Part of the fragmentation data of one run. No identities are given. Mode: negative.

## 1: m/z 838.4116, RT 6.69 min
++++ (above 50% of base peak) | 709.401
+++ (15-50%) | 174.038, 663.043, 679.370, 691.070, 710.348, 710.389, 808.388

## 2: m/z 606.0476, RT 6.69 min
++++ (above 50% of base peak) | 415.029
+++ (15-50%) | 179.038, 299.086, 430.995
++ (4-15%) | 96.011, 127.052, 142.046, 174.037, 196.072, 202.063, 210.088, 224.063, 281.117, 307.104, 323.038, 325.107, 325.128, 359.043, 373.030, 384.981, 387.037, 408.985, 409.028, 416.005, 416.037, 430.975, 437.178, 450.973, 544.223, 561.235, 562.121, 562.228, 562.258, 564.055, 576.274, 590.761

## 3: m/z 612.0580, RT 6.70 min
++++ (above 50% of base peak) | 174.038
+++ (15-50%) | 415.023
++ (4-15%) | 409.022, 415.003, 416.043, 606.046, 606.281
+ (below 4%) | 88.036, 114.015, 114.026, 130.057, 175.039, 231.060, 331.157, 348.789, 405.155

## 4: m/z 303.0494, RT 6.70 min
++++ (above 50% of base peak) | 88.039
++ (4-15%) | 58.032, 71.013, 173.028
+ (below 4%) | 303.050

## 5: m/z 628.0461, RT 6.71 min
++++ (above 50% of base peak) | 174.046, 415.032, 415.049, 628.039
+++ (15-50%) | 179.036, 269.025, 329.179, 387.021, 598.268, 628.049

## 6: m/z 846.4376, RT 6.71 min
++++ (above 50% of base peak) | 846.440
+++ (15-50%) | 437.081, 784.140, 784.171
++ (4-15%) | 174.037, 346.053, 408.003, 634.043, 709.091, 784.199, 784.360, 785.120, 802.384, 802.411

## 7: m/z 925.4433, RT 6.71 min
++++ (above 50% of base peak) | 925.434
++ (4-15%) | 437.093, 846.457
+ (below 4%) | 741.091, 846.396, 846.424, 847.451, 895.413

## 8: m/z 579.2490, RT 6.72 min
++++ (above 50% of base peak) | 579.244
+++ (15-50%) | 116.074, 145.063, 313.157, 388.039, 456.216
++ (4-15%) | 113.033, 115.052, 174.040, 213.085, 269.108, 285.127, 299.129, 313.137, 340.191, 370.015, 382.212, 387.043, 388.011, 405.147, 405.158, 432.017, 457.234, 462.163, 462.181, 561.019

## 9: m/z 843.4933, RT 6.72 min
++++ (above 50% of base peak) | 437.078, 784.155
+++ (15-50%) | 346.037, 346.053, 622.259, 784.179, 785.159
++ (4-15%) | 387.038, 527.970, 579.240, 781.674

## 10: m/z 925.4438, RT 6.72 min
++++ (above 50% of base peak) | 925.434
++ (4-15%) | 437.093, 741.095, 784.147, 843.479
+ (below 4%) | 346.050, 387.029, 437.069, 785.155, 843.504

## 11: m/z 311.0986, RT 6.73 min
++++ (above 50% of base peak) | 150.068, 195.093
+++ (15-50%) | 71.012, 88.038, 115.003, 132.029, 136.047, 153.078, 177.077
++ (4-15%) | 59.012, 67.028, 74.005, 80.034, 81.044, 93.044, 99.925, 108.055, 108.064, 110.076, 118.040, 129.016, 134.071, 146.065, 152.080, 154.057, 163.092, 164.083, 164.092, 173.028, 178.064, 181.037, 181.107, 196.072, 205.112, 303.048

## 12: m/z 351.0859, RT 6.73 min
++++ (above 50% of base peak) | 136.057, 147.027, 150.068, 153.087, 173.032, 174.035, 195.093
+++ (15-50%) | 59.011, 88.036, 114.013, 114.996, 129.015, 130.051, 153.066, 173.017, 174.052, 177.081

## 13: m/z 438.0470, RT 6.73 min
++++ (above 50% of base peak) | 96.967, 115.053, 174.039, 231.060, 261.078
+++ (15-50%) | 128.030, 130.044, 145.062, 146.047, 147.032, 245.038, 253.042, 269.016, 353.028

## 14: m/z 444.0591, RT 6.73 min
++++ (above 50% of base peak) | 168.032, 179.044, 231.054, 253.040, 345.032, 371.117
+++ (15-50%) | 88.038, 127.048, 146.040, 168.039, 174.040, 187.074, 223.076, 223.105, 225.023, 231.062, 267.058, 269.030, 297.072, 299.079, 325.108, 359.025, 384.031

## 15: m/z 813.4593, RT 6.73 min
++++ (above 50% of base peak) | 813.464
++ (4-15%) | 174.031, 346.035, 445.206, 447.992, 490.005, 490.027, 490.039, 550.025, 550.067, 629.071, 664.105, 667.027, 696.141, 769.400, 769.435, 769.474, 806.074, 806.122, 806.146, 806.174, 807.132

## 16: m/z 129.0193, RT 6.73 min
++++ (above 50% of base peak) | 85.030

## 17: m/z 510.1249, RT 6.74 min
++++ (above 50% of base peak) | 243.034, 346.058, 456.214
+++ (15-50%) | 78.957, 96.969, 114.055, 115.049, 115.056, 145.065, 146.042, 210.998, 245.104, 261.044, 267.143, 269.131, 270.153, 346.032, 365.140, 422.164, 436.163, 456.241, 466.190, 492.250

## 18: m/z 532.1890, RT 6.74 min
++++ (above 50% of base peak) | 146.045
+++ (15-50%) | 371.125, 510.117
++ (4-15%) | 102.054, 119.034, 128.030, 243.020, 456.220

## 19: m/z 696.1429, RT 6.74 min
++++ (above 50% of base peak) | 696.141
+++ (15-50%) | 664.112
++ (4-15%) | 146.050, 408.006, 510.120
+ (below 4%) | 346.040, 346.055, 397.014, 429.046, 540.052, 664.062, 665.127, 666.298

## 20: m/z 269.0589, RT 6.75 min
++++ (above 50% of base peak) | 109.043, 141.049, 171.052
+++ (15-50%) | 43.003, 78.963, 82.028, 111.042, 127.051, 153.052
++ (4-15%) | 75.997, 89.008, 99.035, 99.055, 100.006, 111.032, 127.056, 128.036

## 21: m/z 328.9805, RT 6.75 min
++++ (above 50% of base peak) | 129.026, 146.040, 173.026, 188.991, 198.965, 292.965
+++ (15-50%) | 85.027, 130.046, 130.056, 153.002, 173.037, 174.037, 180.938, 198.953, 266.950, 292.950, 310.965

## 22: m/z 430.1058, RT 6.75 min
++++ (above 50% of base peak) | 145.063, 261.069
+++ (15-50%) | 115.002, 115.052, 146.045, 187.074, 199.070, 253.044, 398.197, 428.214
++ (4-15%) | 71.011, 88.040, 114.052, 116.036, 128.036, 152.116, 154.060, 155.044, 180.110, 184.109, 231.049, 239.152, 243.060, 253.022, 255.170, 283.144, 301.157, 312.201, 354.206, 400.201, 428.229

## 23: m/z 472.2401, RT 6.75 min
++++ (above 50% of base peak) | 145.063, 428.208, 472.234
+++ (15-50%) | 115.049, 398.205, 454.229
++ (4-15%) | 73.037, 114.055, 127.048, 128.033, 146.047, 167.088, 180.106, 184.105, 185.061, 242.154, 255.179, 261.064, 269.159, 283.142, 312.193, 313.140, 313.155, 354.208, 375.005, 398.183, 410.200, 430.226, 442.214, 442.234, 454.208

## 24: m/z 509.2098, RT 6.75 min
++++ (above 50% of base peak) | 243.031, 244.095, 346.053, 428.223, 465.189, 472.241
+++ (15-50%) | 78.954, 119.034, 145.062, 167.073, 180.106, 182.089, 214.089, 312.203, 313.147, 314.105, 354.201, 408.156, 410.191, 435.168, 435.189, 442.226, 465.159, 472.259

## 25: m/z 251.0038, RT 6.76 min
++++ (above 50% of base peak) | 188.987
+++ (15-50%) | 129.019
++ (4-15%) | 42.998, 85.030, 101.022, 120.974, 138.985, 145.001, 155.010, 160.960, 160.973, 189.993
+ (below 4%) | 76.969, 85.036, 101.045, 103.036, 111.024, 134.974, 214.980, 232.986

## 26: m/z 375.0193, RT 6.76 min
++++ (above 50% of base peak) | 145.102, 168.022, 215.156
+++ (15-50%) | 78.959, 126.019, 129.066, 152.991, 154.058, 155.047, 158.131, 202.123, 257.165, 301.162, 375.016
++ (4-15%) | 59.010, 81.041, 116.032, 137.037, 154.074, 167.077, 170.995, 183.998, 184.105, 189.956, 200.136, 202.109, 239.152, 241.011, 271.133, 331.158, 357.015

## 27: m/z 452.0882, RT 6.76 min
++++ (above 50% of base peak) | 261.073
+++ (15-50%) | 115.052, 146.050, 168.024, 168.030
++ (4-15%) | 87.014, 115.000, 145.062, 169.011, 187.062, 215.028, 215.145, 231.064, 253.946, 301.143, 375.025

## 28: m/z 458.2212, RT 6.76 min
++++ (above 50% of base peak) | 145.065, 458.227
+++ (15-50%) | 115.049, 283.135, 428.211, 428.229
++ (4-15%) | 97.039, 114.061, 119.050, 145.094, 146.040, 146.054, 167.055, 167.088, 197.085, 223.118, 237.092, 239.154, 242.143, 258.123, 261.069, 269.165, 273.124, 313.155, 325.158, 336.183, 343.165, 354.219, 359.049, 398.197, 440.204, 441.195

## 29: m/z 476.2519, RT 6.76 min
++++ (above 50% of base peak) | 132.032, 253.040, 386.040, 446.250, 458.194, 476.255
+++ (15-50%) | 96.969, 104.037, 115.003, 144.114, 146.045, 186.055, 241.168, 257.129, 300.034, 345.016, 346.986, 375.016, 389.230, 414.239, 414.256, 428.214, 430.167, 444.054, 446.004, 446.209, 459.232, 474.209

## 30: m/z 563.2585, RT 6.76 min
++++ (above 50% of base peak) | 342.166, 434.216, 503.115, 503.146, 563.265
+++ (15-50%) | 128.033, 211.069, 213.128, 282.029, 300.044, 321.135, 335.084, 342.140, 342.195, 504.111

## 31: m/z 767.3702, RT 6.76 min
++++ (above 50% of base peak) | 767.362
+ (below 4%) | 128.035, 342.169, 434.216, 503.121, 503.140, 692.317, 737.340, 737.363, 738.348, 749.335, 749.369, 764.916, 764.959

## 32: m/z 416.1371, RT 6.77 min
++++ (above 50% of base peak) | 171.008, 301.150
+++ (15-50%) | 88.038, 145.102, 154.057, 261.080, 331.155, 335.069, 359.046, 372.235, 386.228

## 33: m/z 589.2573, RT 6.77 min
++++ (above 50% of base peak) | 110.071, 223.084, 371.116, 371.127, 444.169, 545.217, 589.256
+++ (15-50%) | 146.042, 168.044, 398.205, 444.184, 515.214, 529.068, 545.246, 546.234

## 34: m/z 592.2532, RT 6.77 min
++++ (above 50% of base peak) | 518.210, 592.258
+++ (15-50%) | 399.156, 430.138, 460.187, 491.206, 504.196, 548.226, 563.261, 589.239, 590.239

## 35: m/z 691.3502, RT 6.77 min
++++ (above 50% of base peak) | 691.344
++ (4-15%) | 664.094, 664.115, 664.141
+ (below 4%) | 132.026, 369.181, 592.272

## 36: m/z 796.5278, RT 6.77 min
++++ (above 50% of base peak) | 784.144, 784.167, 796.539
+++ (15-50%) | 346.039, 437.072, 437.087
++ (4-15%) | 346.063, 347.062, 752.500, 784.199, 785.143

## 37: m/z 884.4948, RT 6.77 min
++++ (above 50% of base peak) | 884.502
+++ (15-50%) | 784.124, 796.520, 840.495
++ (4-15%) | 437.096, 503.887, 691.337, 784.183, 796.547, 840.438, 840.466

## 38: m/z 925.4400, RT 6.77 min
++++ (above 50% of base peak) | 884.506
+++ (15-50%) | 757.024, 784.140, 796.516, 865.139, 865.466, 866.069, 884.393, 884.473, 884.569, 907.144, 922.581

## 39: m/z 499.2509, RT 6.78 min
++++ (above 50% of base peak) | 458.220, 499.249
+++ (15-50%) | 87.008, 115.047, 129.024, 145.065, 147.028, 154.055, 222.118, 283.128, 313.142, 323.122, 343.160, 428.208, 428.228, 439.146, 455.218, 458.178, 469.216, 469.234, 469.262, 481.248

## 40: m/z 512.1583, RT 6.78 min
++++ (above 50% of base peak) | 290.083, 290.098, 335.071
+++ (15-50%) | 87.010, 154.060, 168.062, 171.001, 336.060, 469.247, 481.233, 499.208, 499.249, 499.299

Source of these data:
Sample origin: Homo sapiens
MS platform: ABI Sciex 6600 TripleTOF
Preparation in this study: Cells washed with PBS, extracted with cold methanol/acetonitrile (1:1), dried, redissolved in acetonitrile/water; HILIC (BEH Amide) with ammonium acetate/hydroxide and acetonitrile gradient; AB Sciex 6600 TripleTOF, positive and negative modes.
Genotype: wild type
Strain: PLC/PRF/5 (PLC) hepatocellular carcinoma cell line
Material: Cultured cells
This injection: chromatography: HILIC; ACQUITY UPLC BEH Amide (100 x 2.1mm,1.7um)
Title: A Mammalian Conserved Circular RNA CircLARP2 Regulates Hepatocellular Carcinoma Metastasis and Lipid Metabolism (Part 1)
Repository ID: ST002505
